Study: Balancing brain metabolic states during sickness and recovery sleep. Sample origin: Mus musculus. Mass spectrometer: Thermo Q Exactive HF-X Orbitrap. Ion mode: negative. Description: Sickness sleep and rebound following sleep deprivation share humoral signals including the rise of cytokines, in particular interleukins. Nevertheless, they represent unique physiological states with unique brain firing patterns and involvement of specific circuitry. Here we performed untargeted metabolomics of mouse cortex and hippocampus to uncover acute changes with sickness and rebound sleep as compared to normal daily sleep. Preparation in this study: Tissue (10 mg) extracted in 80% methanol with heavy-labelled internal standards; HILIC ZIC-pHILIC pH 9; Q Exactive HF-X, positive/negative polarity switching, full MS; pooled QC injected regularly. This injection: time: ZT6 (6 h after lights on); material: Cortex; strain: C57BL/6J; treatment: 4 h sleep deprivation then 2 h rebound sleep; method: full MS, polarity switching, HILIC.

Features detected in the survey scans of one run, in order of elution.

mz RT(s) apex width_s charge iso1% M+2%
99.009 577 7.8e5 10 - - -
115.076 578 4.8e6 8 - - -
87.045 578 3.3e6 11 - - -
493.027 578 1.9e6 7 - - -
89.024 578 1.3e6 4 - - -
344.039 578 8.1e5 9 1 13 -
246.968 579 1.3e6 9 - - -
278.528 579 1.2e6 8 2 17 -
163.073 579 7.4e5 31 - - -
121.029 580 4.2e6 7 - - -
338.988 580 2.7e6 8 1 7 3
253.050 580 1.5e6 10 1 10 -
429.058 580 6.0e5 10 1 15 -
398.955 580 5.2e5 8 - - -
147.034 580 4.0e5 7 - - -
174.947 580 3.3e5 10 - - -
157.123 582 4.8e6 7 - - -
219.175 582 3.9e6 13 - - -
124.007 582 2.2e6 4 - - -
258.038 582 1.2e6 8 - - -
268.916 582 7.5e5 10 - - -
129.056 582 4.7e5 84 - - -
171.041 582 4.2e5 7 - - -
251.003 582 4.2e5 10 - - -
409.113 582 3.1e5 6 - - -
138.020 583 3.7e6 7 - - -
143.108 583 3.5e6 8 - - -
129.092 583 2.6e6 10 - - -
317.028 583 1.7e6 8 1 10 -
93.034 584 4.4e6 22 - - -
302.533 584 4.3e6 8 1 4 -
171.139 584 1.8e6 336 1 13 -
103.040 584 1.6e6 8 - - -
85.029 584 1.0e6 12 - - -
303.053 584 5.4e5 7 - - -
380.026 584 4.9e5 7 - - -
88.040 585 2.1e6 17 1 4 -
421.064 585 1.4e6 6 1 10 -
275.125 585 1.3e6 9 1 15 -
259.022 585 1.3e6 9 - - -
67.343 585 8.2e5 9 - - -
303.035 585 7.6e5 8 2 23 -
67.344 585 5.3e5 9 - - -
328.981 585 4.3e5 9 - - -
273.038 586 1.2e6 9 1 13 -
247.031 586 8.1e5 9 - - -
192.018 586 7.9e5 9 - - -
211.032 586 5.9e5 8 1 25 -
130.062 586 5.0e5 10 - - -
120.981 586 4.1e5 6 - - -
232.010 586 3.5e5 8 - - -
261.038 586 3.4e5 9 - - -
84.009 587 1.6e6 42 1 4 -
212.507 587 1.0e6 4 - - -
230.114 587 5.7e5 8 - - -
280.104 587 5.2e5 10 - - -
172.025 587 3.6e5 11 - - -
121.029 588 4.1e6 11 1 9 -
117.019 588 3.3e6 4 - - -
613.140 588 1.9e6 9 1 24 5
239.034 588 1.8e6 9 1 6 -
243.027 588 1.0e6 9 - - -
637.058 588 9.1e5 7 - - -
177.040 588 3.7e5 9 - - -
87.045 589 3.5e6 16 - - -
73.029 589 2.8e6 8 - - -
503.999 589 1.1e6 6 1 13 -
93.001 589 8.7e5 43 - - -
853.053 589 8.6e5 4 1 24 -
290.968 589 8.3e5 8 - - -
240.018 589 5.5e5 7 - - -
448.004 589 4.6e5 7 - - -
601.987 589 3.4e5 7 - - -
134.047 591 4.1e6 15 1 6 -
229.012 591 3.8e6 4 - - -
346.056 591 3.7e6 8 1 15 -
89.024 591 1.2e6 7 - - -
207.014 591 1.2e6 24 - - -
116.928 591 1.2e6 24 - - -
194.906 591 6.9e5 10 - - -
106.507 591 6.8e5 8 - - -
774.070 591 5.5e5 6 1 24 -
106.508 591 5.4e5 8 - - -
589.023 592 3.0e5 4 - - -
101.024 593 2.2e6 22 1 5 -
173.016 593 2.0e6 8 2 14 -
132.030 593 1.5e6 4 - - -
488.059 593 9.7e5 4 1 13 -
140.025 593 7.5e5 10 - - -
340.997 593 3.9e5 6 - - -
129.092 594 2.4e6 8 - - -
80.975 594 1.3e6 17 - - -
303.013 594 6.7e5 6 - - -
217.989 594 5.5e5 6 - - -
176.936 594 4.2e5 3 - - -
103.999 594 3.3e5 48 - - -
351.099 594 3.3e5 6 - - -
115.076 595 4.8e6 17 - - -
141.015 595 2.7e6 9 - - -
297.955 595 3.9e5 4 - - -
101.061 596 4.6e6 11 - - -
73.029 596 2.9e6 24 - - -
219.978 596 1.0e6 9 - - -
445.016 596 8.1e5 7 1 8 -
715.981 596 5.2e5 3 - - -
96.961 596 4.7e5 4 - - -
141.009 596 4.1e5 8 - - -
379.008 596 4.1e5 6 - - -
259.970 596 3.6e5 7 - - -
135.045 596 3.5e5 27 - - -
196.895 597 3.0e6 4 - - -
96.977 597 1.6e6 4 - - -
180.059 597 1.1e6 3 - - -
96.961 597 8.3e5 4 - - -
813.959 597 4.4e5 3 - - -
574.961 597 3.9e5 6 - - -
161.045 598 1.6e6 3 - - -
335.965 598 1.1e6 8 - - -
672.939 598 6.6e5 7 - - -
770.916 598 5.5e5 9 - - -
87.045 600 3.5e6 9 - - -
433.942 600 8.0e5 10 - - -
158.925 601 3.8e6 6 - - -
531.919 601 1.2e6 10 - - -
78.960 601 6.8e5 6 - - -
80.963 601 5.8e5 11 - - -
322.044 602 4.7e6 9 1 10 -
129.092 602 2.7e6 13 - - -
333.059 602 2.1e6 10 1 10 -
488.877 602 1.4e6 9 - - -
420.021 602 1.1e6 8 - - -
457.888 602 7.9e5 12 - - -
629.897 602 6.3e5 7 - - -
586.854 602 3.6e5 8 - - -
73.232 602 3.3e5 10 - - -
298.858 602 3.2e5 11 - - -
390.900 603 4.8e6 10 - - -
87.009 603 2.4e6 6 - - -
125.024 603 1.7e6 10 - - -
194.942 603 1.3e6 9 - - -
326.988 603 1.2e6 13 - - -
194.941 603 1.2e6 11 - - -
194.969 603 9.6e5 6 - - -
294.927 603 8.3e5 9 - - -
99.009 603 6.9e5 10 - - -
225.061 603 4.5e5 9 - - -
159.030 603 4.4e5 7 - - -
141.019 604 8.9e5 9 - - -
176.932 604 5.4e5 8 - - -
176.955 604 4.1e5 8 - - -
512.822 605 3.6e6 10 1 6 4
115.003 605 3.4e6 3 - - -
112.051 605 2.2e6 10 - - -
316.869 605 9.7e5 12 - - -
610.800 605 9.3e5 9 - - -
202.932 605 5.5e5 8 - - -
194.953 605 4.4e5 8 - - -
143.035 605 4.1e5 18 - - -
197.895 605 3.7e5 36 - - -
496.863 605 3.3e5 8 - - -
194.938 605 3.2e5 12 - - -
101.061 606 4.2e6 12 - - -
219.175 606 3.7e6 16 - - -
254.913 606 1.8e6 12 - - -
216.928 606 1.6e6 13 - - -
398.886 606 1.2e6 9 - - -
314.905 606 9.7e5 16 - - -
285.019 606 7.8e5 8 - - -
412.882 606 7.4e5 9 - - -
370.910 606 7.3e5 11 - - -
179.036 606 6.4e5 11 - - -
435.119 606 5.2e5 8 - - -
397.889 606 3.5e5 7 - - -
156.946 607 4.4e6 35 - - -
334.879 607 2.5e6 9 1 10 -
272.933 607 1.6e6 12 - - -
133.025 607 1.4e6 4 - - -
236.903 607 1.2e6 7 - - -
266.967 607 6.3e5 9 - - -
394.856 607 5.1e5 12 - - -
133.001 608 2.7e6 4 - - -
321.063 608 8.4e5 7 - - -
308.057 608 7.2e5 28 - - -
454.976 608 4.7e5 9 - - -
231.098 608 3.1e5 10 - - -
89.024 610 4.8e6 11 1 3 2
356.999 610 3.4e6 8 1 7 -
133.026 610 1.6e6 4 - - -
115.040 610 1.0e6 53 - - -
237.980 610 6.0e5 8 - - -
380.945 610 4.0e5 7 - - -
143.108 611 3.5e6 13 - - -
133.017 611 3.4e6 10 1 11 12
133.016 611 3.2e6 10 1 11 12
238.977 611 2.0e6 7 - - -
72.993 611 6.0e5 8 - - -
261.038 611 5.8e5 7 - - -
133.462 611 4.6e5 8 - - -
132.569 611 4.5e5 9 - - -
434.986 611 4.0e5 8 - - -
